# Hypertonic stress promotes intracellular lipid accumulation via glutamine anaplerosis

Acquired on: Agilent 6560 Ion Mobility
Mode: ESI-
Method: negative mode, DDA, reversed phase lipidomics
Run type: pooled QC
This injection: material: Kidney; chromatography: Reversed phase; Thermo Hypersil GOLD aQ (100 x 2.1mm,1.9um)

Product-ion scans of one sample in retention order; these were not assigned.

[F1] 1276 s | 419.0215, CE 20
MZ=399.0197, intensity=999 | MZ=182.9808, intensity=811 | MZ=287.0171, intensity=775 | MZ=294.9823, intensity=739 | MZ=178.9926, intensity=692 | MZ=318.9817, intensity=675 | MZ=381.0175, intensity=613 | MZ=206.9835, intensity=571 |
MZ=222.9696, intensity=567 | MZ=280.0286, intensity=556

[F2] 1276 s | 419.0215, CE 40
MZ=214.9898, intensity=999 | MZ=178.9921, intensity=508 | MZ=231.0642, intensity=479 | MZ=167.0071, intensity=437 | MZ=290.9833, intensity=421 | MZ=234.9961, intensity=375 | MZ=147.0081, intensity=374 | MZ=230.9883, intensity=371 |
MZ=242.9866, intensity=297 | MZ=208.0023, intensity=280

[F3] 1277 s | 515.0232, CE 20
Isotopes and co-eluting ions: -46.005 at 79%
MZ=228.9960, intensity=999 | MZ=134.9861, intensity=766 | MZ=150.0067, intensity=724 | MZ=396.0469, intensity=642 | MZ=435.0577, intensity=638 | MZ=370.9927, intensity=627 | MZ=146.9854, intensity=616 | MZ=425.3589, intensity=609 |
MZ=253.0450, intensity=529 | MZ=112.9828, intensity=526

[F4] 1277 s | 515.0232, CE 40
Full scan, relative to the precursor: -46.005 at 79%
MZ=264.9884, intensity=999 | MZ=252.9877, intensity=790 | MZ=250.9909, intensity=599 | MZ=322.9953, intensity=593 | MZ=167.9991, intensity=586 | MZ=267.9882, intensity=582 | MZ=325.0085, intensity=552 | MZ=295.9902, intensity=462 |
MZ=164.0277, intensity=435 | MZ=302.9910, intensity=396

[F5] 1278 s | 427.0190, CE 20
MZ=366.9783, intensity=999 | MZ=367.0034, intensity=768 | MZ=342.9737, intensity=759 | MZ=177.0890, intensity=721 | MZ=338.9900, intensity=628 | MZ=227.0161, intensity=530 | MZ=427.0227, intensity=527 | MZ=215.0939, intensity=493 |
MZ=223.0210, intensity=479 | MZ=146.9918, intensity=439

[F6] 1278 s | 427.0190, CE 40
MZ=128.9966, intensity=999 | MZ=258.9980, intensity=890 | MZ=240.9854, intensity=824 | MZ=206.9856, intensity=651 | MZ=252.9691, intensity=610 | MZ=255.0060, intensity=582 | MZ=298.9896, intensity=531 | MZ=214.9881, intensity=527 |
MZ=274.9910, intensity=480 | MZ=153.0357, intensity=425

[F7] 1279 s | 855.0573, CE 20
MZ=855.0685, intensity=999 | MZ=323.0063, intensity=905 | MZ=499.0282, intensity=820 | MZ=501.0089, intensity=699 | MZ=711.0190, intensity=695 | MZ=631.0627, intensity=658 | MZ=837.0077, intensity=633 | MZ=244.0066, intensity=630 |
MZ=552.9839, intensity=625 | MZ=297.9905, intensity=601

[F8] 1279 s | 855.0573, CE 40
MZ=283.2655, intensity=999 | MZ=496.9745, intensity=935 | MZ=224.9942, intensity=888 | MZ=320.9731, intensity=848 | MZ=187.0145, intensity=826 | MZ=605.2105, intensity=824 | MZ=483.9995, intensity=760 | MZ=640.8616, intensity=735 |
MZ=410.0228, intensity=700 | MZ=230.1608, intensity=688

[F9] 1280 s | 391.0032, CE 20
MZ=266.9843, intensity=999 | MZ=104.9324, intensity=767 | MZ=255.0235, intensity=629 | MZ=204.9898, intensity=538 | MZ=342.9902, intensity=524 | MZ=253.9802, intensity=521 | MZ=238.9930, intensity=500 | MZ=286.9910, intensity=434 |
MZ=112.9873, intensity=394 | MZ=215.2327, intensity=310

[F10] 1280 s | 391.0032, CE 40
MZ=113.0619, intensity=999 | MZ=216.9903, intensity=887 | MZ=171.0027, intensity=861 | MZ=111.0049, intensity=839 | MZ=256.9760, intensity=733 | MZ=301.9974, intensity=631 | MZ=240.9804, intensity=484 | MZ=190.0316, intensity=478 |
MZ=159.0051, intensity=423 | MZ=102.9892, intensity=310

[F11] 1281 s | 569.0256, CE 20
MZ=344.9952, intensity=999 | MZ=364.9785, intensity=988 | MZ=112.9883, intensity=806 | MZ=487.0085, intensity=786 | MZ=281.0038, intensity=774 | MZ=380.9937, intensity=737 | MZ=528.9987, intensity=674 | MZ=168.9862, intensity=665 |
MZ=509.0045, intensity=658 | MZ=449.0082, intensity=657

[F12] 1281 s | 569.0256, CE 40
MZ=112.0169, intensity=999 | MZ=406.9969, intensity=994 | MZ=288.9797, intensity=989 | MZ=398.9837, intensity=771 | MZ=247.0192, intensity=750 | MZ=364.9783, intensity=736 | MZ=418.9748, intensity=608 | MZ=258.9958, intensity=600 |
MZ=307.9945, intensity=566 | MZ=196.9875, intensity=561
